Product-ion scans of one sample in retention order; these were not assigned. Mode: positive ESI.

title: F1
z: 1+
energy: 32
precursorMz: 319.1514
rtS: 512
mass: [319.1516, 218.8681, 220.8841, 301.1423, 202.8740, 304.9440, 110.0715, 203.8756, 225.9360, 227.9081]
RelativeIntensity: [100, 4, 4, 3, 2, 1, 1, 1, 1, 1]

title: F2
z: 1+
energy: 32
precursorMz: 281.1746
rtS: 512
mass: [235.1694, 263.1646, 151.1120, 111.0445, 245.1528, 165.1275, 217.1604, 81.0701, 67.0545, 95.0491, 97.0651, 113.0599, 69.0703, 81.0337, 123.1176, 133.1018, 147.0809, 125.0600, 147.1163, 153.0557, 93.0701, 221.1557]
RelativeIntensity: [100, 98, 76, 73, 52, 43, 41, 41, 36, 34, 31, 28, 28, 28, 27, 27, 27, 27, 27, 25, 22, 21]

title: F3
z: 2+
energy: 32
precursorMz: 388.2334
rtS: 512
mass: [72.0809, 388.2283, 86.0965, 110.0718, 365.2317, 442.2709, 315.1947, 379.2248, 229.9895, 356.2228, 237.1356, 425.2532, 333.2094, 658.3708, 55.0544, 424.2549, 365.7345, 297.1799, 370.2232, 342.2283, 166.0631, 460.2819]
RelativeIntensity: [100, 53, 44, 42, 35, 28, 26, 25, 21, 21, 20, 19, 17, 12, 11, 10, 10, 10, 10, 9, 9, 9]

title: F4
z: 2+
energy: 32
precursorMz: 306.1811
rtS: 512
mass: [297.1757, 275.1262, 283.1779, 219.8696, 138.0664, 221.8851, 110.0707, 297.6811, 203.8728, 263.9067, 246.9033, 475.8855, 245.5623, 264.9169, 220.8313, 81.0914, 436.5368]
RelativeIntensity: [100, 63, 49, 23, 22, 21, 21, 20, 16, 15, 13, 13, 12, 12, 12, 11, 11]

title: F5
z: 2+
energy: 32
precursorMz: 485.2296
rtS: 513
mass: [166.0864, 120.0810, 187.1077, 253.1187, 215.1034, 216.0974, 86.0965, 72.0811, 105.0665, 207.1125, 152.0573, 285.1201, 101.0711, 188.1079, 169.0961, 127.0872, 142.0854, 235.1107, 354.1377, 375.1852, 268.0912, 270.1457]
RelativeIntensity: [100, 81, 65, 54, 24, 24, 23, 11, 9, 9, 8, 8, 7, 7, 7, 7, 6, 6, 6, 6, 6, 5]

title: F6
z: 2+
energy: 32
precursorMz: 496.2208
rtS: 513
mass: [187.1081, 777.3408, 120.0809, 166.0851, 215.1031, 86.0963, 110.0708, 778.3389, 72.0809, 201.1235, 253.1187, 481.8865, 419.8545, 142.0863, 129.1028, 84.0809, 188.1099, 302.8143, 463.8743, 127.0854, 303.8060, 739.3583]
RelativeIntensity: [100, 56, 39, 32, 20, 18, 16, 16, 16, 16, 16, 15, 14, 14, 12, 11, 9, 9, 8, 8, 7, 7]

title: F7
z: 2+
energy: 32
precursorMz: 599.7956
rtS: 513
mass: [86.0965, 110.0715, 230.1141, 201.1238, 229.1180, 129.1018, 84.0444, 185.1660, 678.7968, 84.0812, 213.1604, 622.2630, 784.8749, 102.0543, 342.1996, 728.3364, 679.3000, 599.7906, 156.0762, 183.1130, 136.0758, 728.8435]
RelativeIntensity: [100, 40, 32, 22, 22, 21, 19, 18, 17, 16, 14, 13, 12, 11, 11, 10, 10, 8, 8, 7, 7, 7]

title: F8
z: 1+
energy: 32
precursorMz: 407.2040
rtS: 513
mass: [407.2028, 389.1700, 302.7863, 110.0709, 345.1336, 218.8680, 175.9386, 65.0429]
RelativeIntensity: [100, 7, 6, 5, 4, 3, 3, 3]

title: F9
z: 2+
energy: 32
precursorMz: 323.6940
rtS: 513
mass: [208.8841, 218.8681, 308.9348, 190.8726, 72.9371, 258.8631, 187.1080, 433.1980, 206.8665, 276.8703, 220.8790, 209.8858, 277.0944, 85.0288, 202.8697, 207.8719]
RelativeIntensity: [100, 83, 64, 61, 43, 35, 29, 28, 27, 27, 27, 26, 22, 22, 22, 17]

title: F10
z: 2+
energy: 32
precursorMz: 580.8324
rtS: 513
mass: [580.8320, 201.1235, 86.0965, 460.2813, 110.0713, 562.3111, 229.1170, 932.5533, 196.0603, 634.3846, 461.2856, 466.7731, 523.3216, 818.5197, 183.1121, 88.0397, 563.3181, 141.1027, 506.2887, 84.0446, 87.0555, 202.1281]
RelativeIntensity: [100, 54, 32, 28, 21, 11, 9, 9, 7, 6, 6, 6, 6, 6, 5, 5, 5, 5, 5, 5, 4, 4]

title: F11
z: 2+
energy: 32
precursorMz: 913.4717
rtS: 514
mass: [666.3195, 233.1651, 129.1022, 765.3929, 503.2532, 136.0756, 389.2125, 244.0917, 261.1600, 243.1443, 667.3253, 226.1222, 878.4673, 245.0766, 904.9971, 870.4697, 1160.6311, 358.1611, 147.0765, 261.1151, 905.4414, 649.2859]
RelativeIntensity: [100, 65, 57, 52, 46, 37, 35, 33, 32, 31, 31, 28, 28, 28, 28, 26, 24, 23, 23, 23, 22, 22]

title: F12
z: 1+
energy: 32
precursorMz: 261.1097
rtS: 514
mass: [261.1096, 84.9595, 136.0755, 246.9117, 135.0116, 247.0308, 214.9618, 187.0574]
RelativeIntensity: [100, 2, 1, 1, 1, 1, 1, 1]

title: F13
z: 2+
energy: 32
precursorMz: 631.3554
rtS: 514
mass: [631.3541, 201.1237, 460.2815, 110.0713, 129.1030, 120.0816, 229.1199, 1033.5945, 136.0765, 622.3538, 517.3046, 622.8527, 141.1028, 919.5379, 88.0396, 343.1588, 442.2703, 613.3368, 735.4185, 573.8461, 87.0551, 156.1031]
RelativeIntensity: [100, 37, 25, 13, 6, 6, 6, 6, 5, 5, 4, 4, 4, 3, 3, 3, 3, 3, 3, 3, 3, 3]

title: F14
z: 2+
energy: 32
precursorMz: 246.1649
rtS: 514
mass: [183.9123, 217.9542, 213.9592, 199.9433, 231.9698, 201.9229, 185.9279, 203.9380, 168.9253, 165.9010, 167.9182, 237.1609, 186.9333, 85.0282, 228.1541, 55.9347, 219.9340, 237.6610, 227.9748, 183.9424, 184.9137, 157.0844]
RelativeIntensity: [100, 55, 36, 36, 27, 25, 16, 14, 7, 6, 6, 4, 4, 4, 4, 3, 3, 3, 3, 2, 2, 2]

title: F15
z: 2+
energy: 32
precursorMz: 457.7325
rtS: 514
mass: [72.0809, 631.3411, 532.2722, 256.1292, 403.2299, 632.3360, 212.1396, 284.1232, 405.7024, 201.1233, 239.1014, 287.1346, 240.1340, 229.1204, 88.0395, 274.1855, 239.1506, 152.0717, 157.0611, 183.1119, 533.2737, 211.1074]
RelativeIntensity: [100, 77, 49, 39, 36, 19, 19, 18, 17, 16, 13, 13, 13, 12, 11, 11, 11, 11, 10, 10, 10, 9]

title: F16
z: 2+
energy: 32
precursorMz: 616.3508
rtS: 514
mass: [616.3521, 201.1237, 86.0965, 460.2794, 794.3880, 120.0812, 110.0715, 233.1657, 229.1164, 794.8770, 129.1023, 1003.5869, 136.0754, 502.2971, 705.4172, 867.9202, 442.2750, 889.5319, 88.0393, 607.8471, 558.8476, 461.2859]
RelativeIntensity: [100, 42, 37, 25, 14, 14, 13, 12, 6, 6, 6, 6, 6, 5, 5, 5, 5, 4, 4, 4, 4, 4]

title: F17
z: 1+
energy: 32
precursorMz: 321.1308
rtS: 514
mass: [321.1278, 306.9295, 198.2557, 91.3871, 97.7060]
RelativeIntensity: [100, 3, 2, 2, 2]

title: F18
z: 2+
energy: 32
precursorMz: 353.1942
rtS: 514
mass: [225.0957, 60.0446, 299.2018, 147.0769, 110.0713, 371.1737, 317.2120, 130.0508, 84.0442, 101.0709]
RelativeIntensity: [100, 90, 86, 79, 63, 62, 61, 57, 55, 49]

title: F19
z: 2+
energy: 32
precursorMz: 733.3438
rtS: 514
mass: [110.0714, 129.1023, 120.0809, 136.0757, 381.1710, 666.3174, 130.0503, 187.1446, 226.1194, 147.0768, 201.1252, 195.0848, 765.3806, 729.0919, 101.0713, 209.0942, 761.3319, 978.9570, 667.3141, 213.1597, 245.0778, 199.1800]
RelativeIntensity: [100, 66, 30, 24, 21, 21, 19, 18, 18, 17, 16, 13, 13, 12, 12, 11, 11, 11, 10, 10, 9, 9]

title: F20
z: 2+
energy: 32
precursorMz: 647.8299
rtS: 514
mass: [647.8304, 110.0715, 446.3020, 129.1021, 136.0757, 590.3171, 187.1088, 638.8151, 120.0812, 551.7918, 199.1817, 537.7972, 639.3237, 629.2906, 185.1652, 688.3379, 581.8215, 590.8230, 595.3151, 601.2999, 494.2770, 603.3118]
RelativeIntensity: [100, 27, 19, 14, 13, 12, 11, 10, 10, 10, 8, 7, 7, 7, 6, 5, 4, 4, 3, 3, 3, 3]

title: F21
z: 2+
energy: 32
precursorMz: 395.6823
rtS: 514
mass: [299.1002, 138.0527, 129.1025, 281.0901, 355.1634, 84.0441, 373.1606, 110.0716, 262.1385, 114.7830, 72.0809, 112.5124, 131.6714]
RelativeIntensity: [100, 47, 46, 38, 31, 30, 29, 27, 25, 23, 22, 21, 16]

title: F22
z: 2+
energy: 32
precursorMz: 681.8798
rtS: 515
mass: [681.8804, 201.1236, 460.2811, 110.0716, 229.1183, 673.3609, 129.1030, 672.8806, 461.2835, 136.0750, 120.0812, 616.3701, 622.3502, 343.1592, 141.1021, 442.2708, 836.4792, 567.8199, 1134.6368, 624.3596, 156.1016, 622.8511]
RelativeIntensity: [100, 39, 30, 14, 7, 6, 6, 5, 5, 4, 4, 4, 4, 4, 4, 4, 3, 3, 3, 3, 3, 3]

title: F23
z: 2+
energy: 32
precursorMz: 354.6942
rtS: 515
mass: [102.0552, 84.0447, 110.0718, 327.6762, 336.6855, 249.0995, 60.0452, 221.1049, 301.2115, 428.2904, 130.0497, 354.6948, 337.1885, 345.6884, 328.1821, 225.1015, 543.3288, 176.0826, 197.0134, 72.0814, 472.1108, 412.2919]
RelativeIntensity: [100, 97, 83, 77, 74, 51, 45, 44, 39, 37, 34, 29, 28, 24, 24, 22, 22, 20, 19, 18, 18, 18]

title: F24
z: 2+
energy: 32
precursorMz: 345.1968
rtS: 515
mass: [209.1041, 426.2769, 110.0720, 600.3337, 317.2100, 147.0772, 130.0500, 299.2015, 296.9514, 601.3384, 192.0790, 132.2935, 322.1966, 194.8318, 84.0447, 427.2827, 629.3491, 355.1663]
RelativeIntensity: [100, 77, 74, 67, 63, 57, 49, 49, 48, 37, 35, 31, 30, 29, 29, 27, 27, 25]

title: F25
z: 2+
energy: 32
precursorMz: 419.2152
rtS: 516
mass: [84.0443, 401.2018, 392.1960, 302.7950, 110.0712, 383.1883, 78.7589, 102.0537]
RelativeIntensity: [100, 52, 48, 34, 30, 25, 25, 24]

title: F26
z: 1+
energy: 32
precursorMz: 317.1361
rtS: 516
mass: [317.1368, 299.2017, 299.1282, 259.1681, 157.1022, 200.8767, 142.0197, 53.0605]
RelativeIntensity: [100, 14, 7, 5, 5, 4, 4, 4]

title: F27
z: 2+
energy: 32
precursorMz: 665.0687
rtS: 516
mass: [110.0715, 136.0755, 237.1245, 599.2881, 665.0660, 661.0701, 460.2832, 209.1386, 129.1024, 120.0809, 798.7117, 660.8170, 599.0406, 201.1239, 182.0808, 402.1755, 798.3719, 599.5381, 101.0711, 799.0529, 654.0673, 165.0554]
RelativeIntensity: [100, 46, 31, 23, 17, 16, 15, 15, 15, 14, 14, 14, 13, 13, 12, 12, 12, 11, 9, 9, 8, 7]

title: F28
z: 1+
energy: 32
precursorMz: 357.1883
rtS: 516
mass: [357.1910, 327.8881, 277.3753, 126.9510]
RelativeIntensity: [100, 3, 2, 2]

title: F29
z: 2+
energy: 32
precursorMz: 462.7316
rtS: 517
mass: [84.0445, 110.0716, 412.7131, 102.0550, 301.2163, 426.7097, 435.7136, 413.2101, 444.7232, 403.7060, 106.0500, 446.3010, 319.2268, 417.7038, 221.1035, 421.7214, 418.3053, 291.2317, 360.1309, 444.2482, 462.7344, 408.7018]
RelativeIntensity: [100, 31, 28, 25, 23, 22, 19, 16, 16, 15, 14, 13, 13, 13, 13, 13, 12, 11, 10, 9, 8, 8]

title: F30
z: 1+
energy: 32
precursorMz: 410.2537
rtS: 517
mass: [410.2477, 128.0342, 392.2443, 346.2383, 82.0287, 374.2336, 263.2003, 371.1575, 328.2253, 129.1027, 121.1014, 81.0699, 84.0809, 221.1037, 110.0717, 93.0698, 249.0994, 95.0861, 147.1169, 135.1176, 102.0554, 91.0546]
RelativeIntensity: [100, 47, 26, 16, 12, 9, 8, 7, 7, 7, 6, 6, 6, 5, 5, 5, 5, 5, 5, 4, 4, 4]

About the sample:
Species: Homo sapiens
Acquired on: Thermo Q Exactive HF-X Orbitrap
Preparation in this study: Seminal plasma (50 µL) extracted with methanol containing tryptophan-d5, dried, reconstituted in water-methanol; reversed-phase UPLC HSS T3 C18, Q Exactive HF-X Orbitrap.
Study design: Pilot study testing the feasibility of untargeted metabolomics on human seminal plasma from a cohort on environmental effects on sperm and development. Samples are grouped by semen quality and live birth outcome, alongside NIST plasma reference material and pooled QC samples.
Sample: birth outcome: Live birth; material: seminal plasma; clinical group: normal semen quality; seminal quality: NSQ
Study: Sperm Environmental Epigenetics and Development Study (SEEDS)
